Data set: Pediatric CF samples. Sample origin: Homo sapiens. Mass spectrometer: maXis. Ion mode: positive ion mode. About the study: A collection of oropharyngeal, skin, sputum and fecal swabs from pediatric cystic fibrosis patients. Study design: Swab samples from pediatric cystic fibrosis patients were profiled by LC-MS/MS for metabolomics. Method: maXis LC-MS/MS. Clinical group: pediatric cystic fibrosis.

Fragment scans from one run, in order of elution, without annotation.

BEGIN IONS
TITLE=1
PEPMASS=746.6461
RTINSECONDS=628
309.2774 100
310.2808 30
311.2938 27
397.3784 8
746.6521 6
743.5785 6
744.5521 5
465.3700 5
743.5349 5
END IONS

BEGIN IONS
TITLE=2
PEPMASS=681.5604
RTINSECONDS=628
365.1346 100
681.5626 50
337.1037 29
366.1384 17
679.5037 11
367.1425 7
283.2614 6
493.3812 5
338.1071 5
201.1675 5
END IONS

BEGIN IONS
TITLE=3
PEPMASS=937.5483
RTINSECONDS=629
937.5496 100
935.5308 29
413.0357 3
526.1583 3
414.0395 3
469.0945 2
396.0356 2
395.0178 2
307.2599 1
END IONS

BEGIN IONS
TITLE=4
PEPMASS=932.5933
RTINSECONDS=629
413.0350 100
525.1587 99
469.0951 91
395.0273 83
393.0109 47
411.0180 47
711.3586 38
467.0751 28
414.0397 25
523.1376 24
581.2219 23
468.0884 21
655.3030 21
470.0985 19
396.0248 19
526.1570 18
582.2288 16
449.0716 14
END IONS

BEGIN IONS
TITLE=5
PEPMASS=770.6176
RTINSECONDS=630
770.6168 100
285.2755 18
283.2604 12
767.6719 9
337.1068 9
767.6016 8
199.1696 7
284.2639 7
574.3984 6
768.5757 6
233.1865 6
95.0860 6
168.0934 5
260.2429 5
411.3569 5
239.1739 5
115.0762 5
202.1464 5
END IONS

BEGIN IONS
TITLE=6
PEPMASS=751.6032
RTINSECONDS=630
751.6008 100
227.1995 66
311.2908 12
228.2023 10
309.2852 8
217.1065 8
310.2805 7
239.1481 7
748.6172 6
748.5256 6
749.5788 5
749.6823 5
201.1623 5
749.4628 4
750.0052 4
419.0606 4
467.3914 4
114.0098 4
END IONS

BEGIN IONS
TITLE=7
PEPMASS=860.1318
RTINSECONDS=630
233.1759 100
175.1333 85
857.6668 71
115.0769 33
157.1216 32
857.5654 28
251.1846 27
465.3377 24
291.2185 24
186.1231 24
856.5805 22
621.4196 21
858.5435 21
615.4495 20
389.2441 19
255.1590 18
407.2985 18
523.3753 18
END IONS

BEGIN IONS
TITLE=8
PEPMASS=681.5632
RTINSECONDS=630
365.1337 100
681.5594 58
337.1025 36
366.1389 26
199.1662 13
338.1066 10
367.1523 8
679.5320 6
493.3660 6
383.2417 6
283.2586 5
339.1077 5
649.5042 5
112.1188 5
173.1152 5
189.1100 5
227.1264 4
678.4709 4
END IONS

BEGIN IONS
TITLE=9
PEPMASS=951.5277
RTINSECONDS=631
951.5247 100
949.5542 22
873.5928 11
949.7551 5
874.0927 5
365.1358 5
418.2897 4
185.1068 4
421.3649 4
949.6702 4
947.7083 4
874.6043 4
552.3698 4
754.4266 4
785.5757 4
261.2238 4
321.2400 3
210.1190 3
END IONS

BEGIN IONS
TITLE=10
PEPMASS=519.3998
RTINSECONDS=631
235.1295 100
519.4006 36
233.1152 16
160.1242 15
97.1061 8
142.0724 8
217.1152 8
236.1339 8
255.2345 7
250.1511 7
237.0069 6
153.0533 6
517.3847 6
147.1177 6
205.1207 6
158.9693 5
159.1141 5
501.3858 5
END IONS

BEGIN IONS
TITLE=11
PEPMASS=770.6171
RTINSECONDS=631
770.6160 100
199.1689 11
487.3026 10
283.2648 9
284.2657 8
768.5615 7
336.2080 5
175.1327 4
363.2032 4
115.0725 4
467.8237 4
189.1691 4
283.2416 4
713.4156 4
147.1149 4
133.0867 4
149.1000 4
768.6448 4
END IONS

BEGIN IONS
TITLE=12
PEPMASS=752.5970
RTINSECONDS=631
752.6028 100
227.1981 88
311.2912 17
229.1987 12
228.1902 12
175.1505 12
466.3817 11
307.2639 10
310.2817 10
338.1033 9
750.5400 9
715.4625 9
175.0148 9
190.1614 9
403.3037 8
750.6024 8
748.6400 8
242.1946 8
END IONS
